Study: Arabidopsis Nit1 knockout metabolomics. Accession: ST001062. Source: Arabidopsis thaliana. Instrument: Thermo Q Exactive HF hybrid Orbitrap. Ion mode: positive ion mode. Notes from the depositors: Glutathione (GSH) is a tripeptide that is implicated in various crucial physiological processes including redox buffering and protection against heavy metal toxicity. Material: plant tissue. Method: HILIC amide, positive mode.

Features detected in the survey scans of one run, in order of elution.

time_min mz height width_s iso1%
4.74 214.1016 5.7e5 3 -
4.76 88.0758 4.0e6 6 -
4.77 417.1329 3.2e6 7 -
4.77 142.0864 2.7e6 10 -
4.77 418.1350 1.9e6 9 -
4.77 400.1064 1.4e6 8 21
4.77 672.4240 1.2e6 3 41
4.77 130.0653 9.6e5 4 -
4.77 436.1229 8.7e5 7 11
4.77 137.0459 8.0e5 5 -
4.77 650.4396 7.9e5 3 33
4.77 224.0919 7.5e5 4 -
4.77 420.1492 6.8e5 7 -
4.77 323.2583 6.5e5 3 -
4.77 67.0245 6.4e5 5 -
4.77 267.0979 2.8e6 6 -
4.77 118.0652 2.3e6 17 -
4.77 136.0619 2.1e6 6 4
4.77 385.1352 7.5e5 3 27
4.77 214.1009 6.5e5 5 -
4.78 478.1240 1.4e6 5 26
4.78 269.1014 5.8e5 5 -
4.79 138.1278 2.3e6 5 12
4.79 218.1034 1.7e6 6 -
4.80 108.1321 8.4e5 7 -
4.80 214.1019 6.9e5 7 -
4.80 77.0389 6.6e5 6 -
4.82 343.2959 2.3e6 3 18
4.82 300.1656 1.5e6 6 -
4.82 342.2278 1.1e6 5 14
4.82 95.0492 7.0e5 6 -
4.82 210.0763 6.4e5 5 -
4.82 173.0810 5.6e5 6 -
4.83 155.0703 2.8e6 6 9
4.83 350.1449 9.9e5 4 14
4.83 92.0370 8.9e5 6 -
4.83 379.0962 8.0e5 3 21
4.83 171.0653 6.7e5 6 -
4.84 528.1804 4.3e6 4 -
4.84 104.1095 3.0e6 5 8
4.84 370.0958 2.5e6 5 -
4.84 388.1259 1.5e6 5 -
4.84 104.1035 1.3e6 2 -
4.84 373.0899 8.6e5 3 16
4.84 357.1159 6.0e5 3 -
4.84 410.1582 5.7e5 3 -
4.84 170.1177 3.0e6 9 11
4.84 86.0965 1.5e6 9 -
4.84 208.0429 8.4e5 5 -
4.85 146.0602 1.7e6 5 -
4.85 613.4831 5.9e5 3 50
4.86 291.0293 2.4e6 8 11
4.86 529.1837 1.3e6 4 16
4.86 284.1706 8.5e5 5 -
4.87 267.1442 7.7e5 5 8
4.87 408.0518 3.1e6 4 17
4.87 425.1211 1.9e6 3 24
4.87 61.0399 1.0e6 67 -
4.87 354.1763 7.7e5 5 18
4.88 88.0758 4.0e6 6 -
4.88 392.0758 3.1e6 7 -
4.88 409.1473 8.4e5 4 -
4.90 575.1741 8.7e5 4 32
4.90 289.1260 8.5e5 4 -
4.90 305.1000 7.3e5 4 -
4.91 373.1286 5.1e6 4 22
4.91 720.5545 1.9e6 10 45
4.91 376.1005 1.9e6 4 21
4.91 355.1180 1.4e6 5 22
4.91 591.1480 1.2e6 4 24
4.91 460.1819 1.2e6 5 26
4.91 676.4556 1.1e6 3 49
4.91 481.1112 9.6e5 4 25
4.91 219.0655 8.2e5 4 -
4.91 319.1365 7.7e5 5 -
4.91 326.1238 6.8e5 5 21
4.91 458.2389 5.8e5 4 30
4.92 88.0758 3.6e6 2 -
4.92 343.2959 1.4e6 3 21
4.93 371.1453 2.9e6 9 20
4.94 130.0500 4.6e6 13 -
4.94 192.0657 2.0e6 9 12
4.94 130.0652 1.5e6 2 -
4.94 674.4397 1.2e6 2 34
4.94 156.1021 5.7e5 20 -
4.94 124.0871 1.0e6 47 5
4.94 100.1122 5.5e5 4 -
4.94 103.1313 5.5e5 65 -
4.95 88.0758 3.8e6 9 -
4.97 470.1451 3.0e6 2 27
4.97 170.1177 2.9e6 34 -
4.97 287.0553 1.6e6 4 17
4.97 505.1822 1.4e6 3 27
4.97 92.0370 1.3e6 2 -
4.97 84.0445 1.2e6 95 -
4.97 140.0819 9.2e5 6 -
4.97 558.1910 8.2e5 3 31
4.97 64.3508 7.8e5 4 -
4.97 526.1115 6.1e5 2 24
4.97 362.1349 5.8e5 3 -
